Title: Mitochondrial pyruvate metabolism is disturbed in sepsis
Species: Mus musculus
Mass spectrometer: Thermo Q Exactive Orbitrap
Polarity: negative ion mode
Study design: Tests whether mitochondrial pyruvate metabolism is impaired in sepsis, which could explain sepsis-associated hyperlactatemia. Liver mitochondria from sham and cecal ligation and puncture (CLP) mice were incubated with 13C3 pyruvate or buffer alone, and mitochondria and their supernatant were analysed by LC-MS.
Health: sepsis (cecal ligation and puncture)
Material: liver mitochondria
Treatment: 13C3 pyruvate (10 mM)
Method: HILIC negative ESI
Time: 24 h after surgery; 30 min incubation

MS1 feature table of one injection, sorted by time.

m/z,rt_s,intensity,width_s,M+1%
309.169,1580,1.2e6,13,-
315.190,1580,7.2e5,22,-
264.159,1580,5.8e5,65,-
355.221,1581,9.4e5,41,-
236.128,1582,4.0e6,21,-
183.186,1582,1.6e6,13,-
227.176,1582,1.5e6,16,-
250.144,1582,1.1e6,47,-
363.226,1582,1.0e6,29,-
250.180,1584,1.1e6,39,-
239.164,1584,5.8e5,23,-
167.107,1584,5.8e5,16,-
296.221,1584,5.2e5,28,-
237.132,1585,6.0e5,20,-
195.138,1585,9.3e5,13,-
240.131,1586,5.8e5,14,-
113.022,1587,2.6e6,44,-
236.165,1587,8.3e5,56,-
254.211,1587,6.2e5,19,-
388.316,1587,5.9e5,10,-
259.180,1587,5.4e5,14,-
344.261,1588,1.2e6,24,-
368.151,1588,1.0e6,39,-
407.253,1588,5.6e5,14,-
240.196,1588,5.5e5,20,-
334.200,1588,5.0e5,118,-
340.210,1588,5.9e6,67,20
413.337,1588,1.2e6,36,25
325.248,1588,5.2e5,47,-
412.269,1588,4.9e5,29,-
371.253,1589,6.5e6,17,19
239.128,1589,3.6e6,10,-
306.169,1589,2.0e6,17,-
343.258,1589,6.0e6,26,-
299.232,1589,1.7e6,25,-
311.232,1589,1.4e6,28,-
316.166,1589,5.5e5,21,-
319.214,1589,5.1e5,22,-
379.331,1590,8.6e5,9,-
453.368,1590,6.5e5,13,-
370.167,1590,5.5e5,13,-
496.338,1590,5.0e5,14,-
100.933,1590,1.3e7,171,-
199.145,1590,6.7e6,15,12
269.186,1590,5.3e6,17,16
427.280,1590,4.6e6,16,24
216.160,1590,1.5e6,15,-
439.353,1590,9.8e5,42,-
99.006,1590,8.6e5,34,-
366.226,1590,7.0e5,156,-
373.232,1590,6.7e5,37,-
381.237,1590,6.7e5,113,-
224.023,1590,6.5e5,17,-
391.258,1590,5.1e5,14,-
298.162,1590,5.0e5,10,-
509.359,1591,2.3e6,17,34
263.011,1591,2.2e6,13,-
329.206,1591,8.5e5,18,-
234.149,1591,8.1e5,30,-
238.180,1591,8.1e5,61,-
313.248,1591,6.3e5,25,-
116.928,1592,9.0e6,209,-
318.182,1592,3.8e6,21,-
169.048,1592,2.4e6,33,-
308.146,1592,1.7e6,31,-
181.009,1592,1.3e6,27,-
386.253,1592,7.0e5,24,-
238.217,1592,5.7e5,14,-
321.253,1592,5.6e5,19,-
413.264,1592,4.8e5,56,-
223.019,1592,1.0e7,19,-
305.021,1592,4.8e6,10,9
370.221,1592,1.0e6,40,-
209.004,1592,9.9e5,19,-
185.043,1592,7.7e5,34,-
277.027,1592,7.0e5,14,-
251.050,1592,7.0e5,14,-
291.006,1592,6.8e5,10,-
241.191,1592,6.2e5,20,-
183.027,1592,5.8e5,49,-
303.003,1592,4.8e5,10,-
127.001,1593,5.0e6,32,-
328.211,1593,4.4e6,24,-
387.024,1593,1.4e6,8,-
345.013,1593,1.1e6,11,-
169.012,1593,7.7e5,34,-
356.242,1593,7.1e5,34,-
319.185,1594,6.0e5,19,-
329.214,1594,7.4e5,24,-
253.167,1594,7.3e5,14,-
316.247,1595,1.4e6,17,-
325.200,1595,1.0e6,18,-
380.253,1595,9.9e5,14,-
435.246,1595,5.7e5,13,-
697.537,1596,2.5e6,13,44
344.233,1596,6.1e5,14,-
636.458,1596,6.0e5,14,-
320.221,1596,9.1e5,37,-
702.516,1596,8.4e5,11,-
256.227,1596,7.2e5,17,-
631.480,1596,5.4e5,11,-
276.159,1597,8.1e6,13,17
347.231,1597,5.5e5,52,-
629.464,1597,9.9e5,14,47
398.253,1597,6.6e5,36,-
227.164,1598,1.3e6,15,-
320.179,1598,1.1e6,23,-
384.240,1598,5.2e5,13,-
256.191,1599,2.4e6,15,15
328.222,1600,1.1e6,15,-
266.211,1600,4.8e6,19,19
355.258,1600,4.4e6,46,-
208.134,1600,2.7e6,29,15
307.209,1600,9.3e5,13,-
350.270,1600,6.1e5,14,-
595.505,1600,4.8e5,15,-
373.269,1601,1.2e6,22,-
480.216,1601,6.0e5,17,-
300.216,1601,2.3e6,24,17
575.417,1601,1.3e6,18,42
306.206,1602,5.2e6,13,-
128.108,1602,2.2e6,22,-
222.149,1602,1.8e6,26,17
356.261,1602,7.8e5,46,-
174.113,1602,7.4e5,116,-
423.321,1602,6.0e5,21,-
342.245,1604,3.7e6,18,-
212.165,1604,1.3e7,20,13
409.269,1604,1.0e6,15,-
260.185,1604,8.9e5,24,-
259.136,1604,7.2e5,16,-
342.299,1605,4.2e6,23,24
334.177,1605,6.8e5,21,-
394.292,1605,5.9e5,18,-
312.289,1606,1.2e7,19,21
356.205,1606,2.3e6,20,-
200.165,1606,1.8e6,26,-
380.242,1606,5.2e5,25,-
326.232,1607,7.7e6,26,-
358.221,1607,2.3e6,46,-
302.188,1607,6.9e5,20,-
224.165,1608,7.1e6,15,14
317.198,1608,1.3e6,18,-
352.210,1608,5.4e5,147,-
281.222,1609,1.2e7,21,17
357.209,1609,5.0e5,19,-
327.235,1609,1.5e6,25,-
115.076,1610,1.6e6,20,-
379.222,1610,5.1e5,38,-
271.201,1611,5.4e5,18,-
372.237,1612,1.5e6,21,23
125.097,1612,1.5e6,25,-
295.237,1612,1.4e6,39,-
357.273,1612,1.2e6,24,-
268.190,1613,1.1e7,26,17
313.211,1613,1.7e6,26,17
324.216,1613,1.2e6,45,-
158.126,1613,1.1e6,15,-
290.196,1614,1.5e6,18,-
275.185,1614,1.4e6,20,-
262.180,1614,9.1e5,25,-
265.180,1615,1.4e6,17,-
293.186,1616,1.3e6,14,20
157.123,1616,1.1e7,18,-
205.123,1616,6.8e5,15,-
650.474,1617,1.1e6,11,-
369.237,1617,1.6e6,30,-
716.531,1617,9.8e5,9,38
666.469,1617,5.7e5,12,-
128.108,1618,1.8e6,17,-
367.245,1618,1.0e6,3,-
677.484,1619,1.2e6,11,-
430.254,1619,6.0e5,12,-
757.507,1619,7.8e5,10,46
280.178,1619,5.5e5,16,-
463.247,1619,5.4e5,11,-
449.262,1620,3.9e6,12,24
735.526,1620,3.1e6,10,42
368.256,1620,1.3e6,11,-
309.217,1620,3.9e6,17,-
467.184,1620,1.5e6,13,-
663.468,1621,5.0e5,14,-
707.567,1622,9.5e5,10,50
339.299,1623,8.0e6,20,21
375.276,1623,1.5e6,19,22
310.220,1623,7.8e5,16,-
278.175,1623,3.2e6,15,17
220.133,1623,8.5e5,18,-
305.206,1623,5.2e5,16,-
395.290,1624,2.3e6,38,-
480.343,1624,1.4e6,20,-
169.123,1624,9.3e5,34,-
367.268,1624,7.2e5,11,-
169.087,1624,9.8e5,18,-
295.201,1625,3.6e6,22,-
245.186,1625,2.3e6,18,-
350.250,1625,1.1e6,20,-
285.217,1625,6.4e5,35,-
399.285,1626,1.9e6,17,-
396.293,1626,5.9e5,34,-
